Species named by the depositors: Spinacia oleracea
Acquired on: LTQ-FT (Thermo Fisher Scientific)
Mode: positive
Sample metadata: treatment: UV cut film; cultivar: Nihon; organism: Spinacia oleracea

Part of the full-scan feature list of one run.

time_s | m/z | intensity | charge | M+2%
1744 | 539.594 | 9.2e3 | - | -
1744 | 368.582 | 9.2e3 | - | -
1744 | 378.030 | 8.3e3 | - | -
1744 | 269.382 | 8.1e3 | - | -
1746 | 691.072 | 2.2e4 | - | -
1746 | 614.291 | 2.0e4 | - | -
1746 | 789.792 | 1.9e4 | - | -
1746 | 552.864 | 1.8e4 | - | -
1746 | 970.352 | 1.6e4 | - | -
1746 | 921.419 | 1.4e4 | - | -
1746 | 359.736 | 1.1e4 | - | -
1746 | 425.280 | 1.1e4 | - | -
1746 | 215.842 | 9.0e3 | - | -
1746 | 269.802 | 8.7e3 | - | -
1748 | 1105.693 | 1.6e4 | - | -
1748 | 1382.098 | 1.5e4 | - | -
1748 | 394.903 | 1.2e4 | - | -
1748 | 502.606 | 1.2e4 | - | -
1748 | 460.720 | 1.2e4 | - | -
1748 | 844.446 | 9.0e3 | - | -
1748 | 1324.622 | 9.0e3 | - | -
1748 | 692.393 | 8.9e3 | - | -
1748 | 368.577 | 8.7e3 | - | -
1749 | 1012.571 | 2.4e4 | - | -
1749 | 236.184 | 2.3e4 | - | -
1749 | 1013.763 | 2.0e4 | - | -
1749 | 852.472 | 1.4e4 | - | -
1749 | 425.285 | 1.2e4 | - | -
1749 | 691.102 | 1.1e4 | - | -
1749 | 394.918 | 9.1e3 | - | -
1749 | 539.607 | 8.6e3 | - | -
1751 | 350.117 | 2.8e4 | - | -
1751 | 691.056 | 2.5e4 | - | -
1751 | 789.774 | 2.0e4 | - | -
1751 | 394.896 | 1.6e4 | - | -
1751 | 425.270 | 1.5e4 | - | -
1751 | 502.595 | 1.5e4 | - | -
1751 | 921.397 | 1.5e4 | - | -
1751 | 460.710 | 1.4e4 | - | -
1751 | 724.125 | 1.2e4 | - | -
1751 | 852.642 | 1.1e4 | - | -
1751 | 368.568 | 1.1e4 | - | -
1751 | 1265.963 | 9.7e3 | - | -
1751 | 541.616 | 8.7e3 | - | -
1753 | 723.982 | 1.8e4 | - | -
1753 | 723.695 | 1.0e4 | - | -
1753 | 844.112 | 9.0e3 | - | -
1753 | 846.809 | 8.5e3 | 3 | -
1755 | 1382.067 | 1.3e4 | - | -
1755 | 502.589 | 1.3e4 | - | -
1756 | 723.838 | 1.5e4 | - | -
1756 | 1076.566 | 1.2e4 | - | -
1758 | 1105.668 | 1.4e4 | - | -
1758 | 897.488 | 1.0e4 | - | -
1758 | 439.358 | 8.1e3 | - | -
1760 | 691.044 | 1.9e4 | - | -
1760 | 552.844 | 1.8e4 | - | -
1760 | 614.263 | 1.8e4 | - | -
1760 | 394.892 | 1.3e4 | - | -
1760 | 460.704 | 9.9e3 | - | -
1762 | 614.270 | 1.5e4 | - | -
1763 | 309.998 | 1.3e4 | - | -
1763 | 846.975 | 9.9e3 | - | -
1765 | 304.640 | 8.5e3 | - | -
1767 | 541.282 | 2.4e4 | - | -
1769 | 552.826 | 1.5e4 | - | -
1769 | 460.691 | 1.2e4 | - | -
1769 | 425.253 | 1.1e4 | - | -
1769 | 394.877 | 1.1e4 | - | -
1769 | 818.414 | 8.1e3 | - | -
1771 | 691.031 | 2.1e4 | - | -
1771 | 614.251 | 2.1e4 | - | -
1771 | 502.569 | 1.1e4 | - | -
1771 | 1134.332 | 9.0e3 | - | -
1771 | 614.237 | 8.8e3 | - | -
1771 | 552.816 | 8.5e3 | - | -
1773 | 552.834 | 1.8e4 | - | -
1773 | 789.749 | 1.6e4 | - | -
1773 | 921.364 | 1.4e4 | - | -
1773 | 394.881 | 1.4e4 | - | -
1773 | 460.697 | 1.1e4 | - | -
1774 | 236.184 | 2.1e4 | - | -
1774 | 1105.625 | 1.1e4 | - | -
1776 | 502.575 | 1.3e4 | - | -
1776 | 1382.018 | 1.2e4 | - | -
1776 | 425.258 | 1.2e4 | - | -
1776 | 368.556 | 8.9e3 | - | -
1778 | 614.262 | 1.3e4 | - | -
1780 | 789.776 | 1.2e4 | - | -
1781 | 921.410 | 1.1e4 | - | -
1783 | 552.860 | 1.4e4 | - | -
1783 | 309.998 | 1.1e4 | - | -
1785 | 691.065 | 1.7e4 | - | -
1785 | 614.281 | 1.6e4 | - | -
1785 | 552.851 | 1.4e4 | - | -
1785 | 789.781 | 1.4e4 | - | -
1785 | 394.896 | 1.1e4 | - | -
1785 | 1105.677 | 1.1e4 | - | -
1785 | 502.596 | 1.1e4 | - | -
1785 | 460.710 | 9.4e3 | - | -
1785 | 425.274 | 9.4e3 | - | -
1787 | 236.184 | 2.4e4 | - | -
1787 | 1382.083 | 1.1e4 | - | -
1787 | 460.717 | 9.2e3 | - | -
1788 | 425.277 | 1.0e4 | - | -
1790 | 552.878 | 9.2e3 | - | -
1792 | 350.117 | 2.8e4 | - | -
1792 | 614.273 | 1.3e4 | - | -
1794 | 691.055 | 1.6e4 | - | -
1797 | 308.001 | 1.2e4 | - | -
1803 | 691.045 | 1.8e4 | - | -
1803 | 308.001 | 1.1e4 | - | -
1804 | 1044.766 | 2.9e4 | 1 | -
1804 | 610.213 | 9.5e3 | - | -
1806 | 691.065 | 1.8e4 | - | -
1806 | 809.397 | 1.7e4 | - | -
1806 | 552.856 | 1.5e4 | - | -
1808 | 1045.569 | 2.2e4 | - | -
1808 | 614.286 | 1.7e4 | - | -
1808 | 502.601 | 1.0e4 | - | -
1808 | 304.640 | 8.6e3 | - | -
1810 | 691.077 | 1.7e4 | - | -
1810 | 1156.513 | 1.3e4 | - | -
1810 | 1156.176 | 1.2e4 | 1 | -
1810 | 1044.565 | 1.2e4 | - | -
1810 | 1156.846 | 1.2e4 | - | -
1810 | 1382.112 | 1.1e4 | - | -
1810 | 249.206 | 1.0e4 | - | -
1811 | 311.222 | 2.4e4 | - | -
1811 | 789.837 | 1.3e4 | - | -
1811 | 349.578 | 1.3e4 | - | -
1811 | 308.001 | 1.3e4 | - | -
1811 | 1397.308 | 1.1e4 | - | -
1811 | 394.928 | 1.0e4 | - | -
1811 | 346.259 | 1.0e4 | - | -
1811 | 974.531 | 1.0e4 | 2 | -
1811 | 502.632 | 1.0e4 | - | -
1811 | 425.306 | 1.0e4 | - | -
1811 | 233.057 | 9.3e3 | - | -
1811 | 266.233 | 8.4e3 | - | -
1813 | 309.998 | 1.2e4 | - | -
1813 | 657.459 | 1.1e4 | - | -
1813 | 1105.749 | 9.5e3 | - | -
1814 | 614.315 | 1.7e4 | - | -
1814 | 552.885 | 1.5e4 | - | -
1814 | 502.624 | 1.1e4 | - | -
1814 | 394.920 | 1.0e4 | - | -
1814 | 425.298 | 9.5e3 | - | -
1820 | 691.056 | 1.7e4 | - | -
1820 | 614.277 | 1.7e4 | - | -
1820 | 394.898 | 1.1e4 | - | -
1820 | 921.405 | 1.0e4 | - | -
1820 | 460.712 | 9.9e3 | - | -
1822 | 502.615 | 1.1e4 | - | -
1822 | 425.291 | 1.0e4 | - | -
1823 | 309.998 | 1.3e4 | - | -
1825 | 789.796 | 1.5e4 | - | -
1827 | 347.077 | 3.0e4 | 1 | -
1827 | 691.065 | 1.7e4 | - | -
1827 | 614.287 | 1.4e4 | - | -
1827 | 552.856 | 1.4e4 | - | -
1827 | 425.279 | 8.3e3 | - | -
1828 | 552.865 | 1.6e4 | - | -
1828 | 995.957 | 1.1e4 | - | -
1828 | 460.723 | 1.1e4 | - | -
1828 | 425.286 | 9.2e3 | - | -
1830 | 669.146 | 1.8e4 | - | -
1830 | 996.353 | 1.0e4 | - | -
1832 | 350.117 | 2.5e4 | 1 | -
1832 | 996.156 | 9.2e3 | - | -
1836 | 614.295 | 1.8e4 | - | -
1839 | 541.282 | 2.4e4 | - | -
1841 | 1105.734 | 1.1e4 | - | -
1841 | 502.621 | 1.0e4 | - | -
1841 | 394.918 | 9.8e3 | - | -
1843 | 350.117 | 2.7e4 | 1 | -
1843 | 308.001 | 1.4e4 | - | -
1843 | 304.640 | 8.8e3 | 2 | -
1843 | 382.030 | 8.5e3 | - | -
1846 | 552.855 | 1.0e4 | - | -
1850 | 699.157 | 2.1e4 | 1 | -
1852 | 683.162 | 2.3e4 | 1 | -
1852 | 789.809 | 1.5e4 | - | -
1852 | 425.288 | 1.0e4 | - | -
1852 | 1105.710 | 1.0e4 | - | -
1853 | 394.910 | 1.2e4 | - | -
1853 | 368.584 | 8.7e3 | - | -
1855 | 236.184 | 2.4e4 | 1 | -
1855 | 691.098 | 1.9e4 | - | -
1855 | 552.881 | 1.5e4 | - | -
1855 | 789.824 | 1.5e4 | - | -
1855 | 810.889 | 1.4e4 | - | -
1855 | 308.001 | 1.2e4 | - | -
1855 | 460.739 | 1.0e4 | - | -
1857 | 394.915 | 1.1e4 | - | -
1859 | 350.117 | 2.7e4 | - | -
1859 | 309.998 | 1.1e4 | - | -
1859 | 460.733 | 1.0e4 | - | -
1860 | 541.282 | 2.2e4 | - | -
1860 | 1105.727 | 1.2e4 | - | -
